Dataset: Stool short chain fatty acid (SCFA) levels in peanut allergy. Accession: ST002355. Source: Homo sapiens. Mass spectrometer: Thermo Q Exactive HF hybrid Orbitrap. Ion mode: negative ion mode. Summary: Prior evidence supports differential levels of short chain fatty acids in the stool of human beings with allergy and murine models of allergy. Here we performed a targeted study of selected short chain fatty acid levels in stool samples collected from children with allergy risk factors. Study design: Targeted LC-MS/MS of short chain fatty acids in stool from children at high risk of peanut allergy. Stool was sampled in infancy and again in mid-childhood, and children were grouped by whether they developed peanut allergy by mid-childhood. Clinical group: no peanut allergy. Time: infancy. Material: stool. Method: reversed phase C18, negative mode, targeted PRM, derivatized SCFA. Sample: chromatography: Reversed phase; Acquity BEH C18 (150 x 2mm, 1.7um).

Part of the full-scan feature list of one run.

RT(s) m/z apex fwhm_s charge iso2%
600 307.0876 9.0e3 3 - -
600 230.1480 7.5e3 3 - -
600 295.9058 5.9e3 40 - -
600 370.0833 1.1e4 2 - -
600 220.9128 5.1e3 35 - -
600 338.8262 1.1e4 5 - -
600 353.0931 1.1e4 3 - -
600 223.9021 8.6e3 64 - -
600 234.7616 5.0e3 8 - -
601 340.8242 2.3e4 5 - -
601 174.9148 1.9e4 2 - -
601 342.8218 9.9e3 5 - -
601 354.8963 5.2e3 12 - -
601 230.7664 6.3e3 61 - -
601 276.9224 5.1e3 7 - -
601 321.9430 5.0e3 8 - -
601 339.9118 7.9e3 1 - -
601 431.1330 6.3e3 2 - -
601 225.9156 5.2e3 22 - -
602 352.8727 5.0e3 3 - -
602 339.9119 7.1e3 2 - -
602 258.9364 5.8e3 9 - -
602 174.9965 1.9e4 7 - -
602 235.9905 1.4e4 7 - -
602 181.0161 1.0e4 3 - -
602 259.9195 6.7e3 3 - -
602 301.9348 6.5e3 53 - -
602 290.9496 6.0e3 29 - -
602 232.9982 5.0e3 52 - -
603 256.9395 8.7e3 8 - -
603 170.8327 5.7e3 11 - -
603 443.1694 5.4e3 2 - -
603 318.9527 5.5e3 23 - -
603 163.0394 5.5e3 2 - -
603 339.9122 8.4e3 4 - -
603 283.9473 4.8e3 3 - -
604 190.9482 2.1e4 11 - -
604 226.9005 5.9e3 6 - -
604 256.1021 6.6e3 4 - -
604 197.8895 5.3e3 31 - -
604 174.9153 1.8e4 3 - -
604 174.9974 1.8e4 2 - -
604 181.0156 9.6e3 4 - -
605 287.9132 5.2e3 19 - -
605 197.9228 5.5e3 45 - -
605 246.0733 5.5e3 3 - -
605 341.0955 9.9e3 2 - -
605 180.8121 7.3e3 28 - -
606 393.0810 9.5e3 3 - -
606 410.8787 5.5e3 2 - -
606 227.0422 1.1e4 4 - -
606 366.9314 6.3e3 21 - -
606 366.0618 5.9e3 2 - -
606 165.0429 1.5e4 3 - -
606 249.9195 7.3e3 31 - -
606 226.9003 6.4e3 2 - -
606 259.9196 5.7e3 7 - -
607 168.9197 5.7e3 34 - -
607 188.9510 2.2e4 1 - -
607 174.9144 2.0e4 5 - -
607 361.9553 1.5e4 2 - -
607 235.8620 1.4e4 8 - -
607 180.9294 9.9e3 6 - -
607 339.9112 6.0e3 1 - -
607 207.8779 5.4e3 39 - -
607 267.8872 5.4e3 11 - -
607 363.9530 9.4e3 3 - -
607 290.9496 6.4e3 19 - -
607 230.9000 5.0e3 25 - -
608 242.8766 4.9e3 13 - -
608 188.9511 1.6e4 2 - -
608 339.9120 6.7e3 1 - -
608 280.1308 5.5e3 3 - -
608 489.8306 5.0e3 2 - -
608 169.0864 1.2e4 10 - -
608 210.9290 5.7e3 2 - -
609 239.0150 5.3e3 16 - -
609 215.0098 2.4e4 1 - -
609 324.8593 6.6e3 57 - -
609 181.9264 6.1e3 49 - -
609 177.9517 5.4e3 46 - -
609 171.0194 5.0e3 5 - -
609 245.1397 4.9e3 6 - -
609 187.8732 6.2e3 35 - -
609 441.2423 5.3e3 2 - -
609 410.8132 5.4e3 3 - -
610 165.0550 1.2e4 11 - -
610 300.9196 5.5e3 22 - -
610 162.9819 4.8e3 11 - -
610 174.9970 1.9e4 4 - -
610 301.0583 1.8e4 2 - -
610 235.9910 1.3e4 4 - -
610 181.0162 9.7e3 4 - -
610 165.9313 5.2e3 9 - -
610 341.1970 4.9e3 4 - -
610 232.7641 7.6e3 16 - -
610 317.1088 7.0e3 3 - -
610 180.8129 6.7e3 5 - -
610 202.9607 5.2e3 18 - -
610 391.8887 4.9e3 7 - -
